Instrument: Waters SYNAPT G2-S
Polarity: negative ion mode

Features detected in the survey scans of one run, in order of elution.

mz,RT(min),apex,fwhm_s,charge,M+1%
384.758,13.86,4.8e2,18,-,-
422.712,13.86,3.7e2,8,-,-
248.845,13.88,3.3e3,28,-,-
246.849,13.88,3.0e2,23,-,-
101.940,13.88,2.7e2,18,-,-
520.671,13.89,4.1e2,7,-,-
390.775,13.89,3.4e2,7,-,-
338.813,13.89,3.4e2,22,-,-
315.825,13.91,4.6e2,11,-,-
151.886,13.91,4.2e2,9,-,-
243.843,13.94,3.4e2,16,-,-
252.841,13.94,3.0e2,16,-,-
497.685,13.94,2.9e2,28,-,-
400.783,13.94,2.7e2,14,-,-
389.770,13.94,2.5e2,8,-,-
392.771,13.96,2.5e2,14,-,-
249.844,13.96,2.4e2,9,-,-
245.857,13.97,7.9e2,51,-,-
272.825,13.99,5.5e2,33,-,-
393.766,13.99,2.5e2,15,-,-
346.810,14.01,2.1e3,38,-,-
241.880,14.01,8.7e2,49,-,-
390.772,14.01,5.7e2,16,-,-
271.833,14.01,2.8e2,11,-,-
488.739,14.02,4.0e2,33,-,-
167.882,14.02,3.6e2,20,-,-
153.902,14.02,2.8e2,14,-,-
271.827,14.04,2.5e2,22,-,-
368.792,14.06,1.2e3,30,-,-
197.891,14.06,4.9e2,39,-,-
260.871,14.06,3.5e2,34,-,-
519.668,14.06,2.9e2,10,-,-
245.841,14.08,3.5e2,20,-,-
348.807,14.09,5.5e2,30,-,-
170.885,14.09,3.1e2,6,-,-
326.835,14.09,2.7e2,4,-,-
243.842,14.09,2.5e2,17,-,-
450.784,14.12,4.7e2,9,-,-
347.797,14.12,3.2e2,12,-,-
466.758,14.14,4.6e2,17,-,-
249.833,14.16,5.6e2,15,-,-
365.804,14.16,3.2e2,14,-,-
218.884,14.16,2.9e2,15,-,-
384.762,14.19,3.6e2,19,-,-
226.916,14.19,3.1e2,34,-,-
174.937,14.19,2.8e2,11,-,-
503.693,14.19,2.6e2,8,-,-
116.928,14.21,3.2e2,14,-,-
367.784,14.26,1.2e3,35,-,-
370.789,14.36,2.7e2,4,-,-
152.917,14.41,5.2e2,41,-,-
345.803,14.42,9.1e2,45,-,-
338.850,14.49,2.8e2,13,-,-
130.966,14.56,3.4e2,12,-,-
365.804,14.56,2.8e2,34,-,-
260.871,14.69,4.3e2,21,-,-
167.881,14.77,3.6e2,13,-,-
456.797,14.77,2.9e2,14,-,-
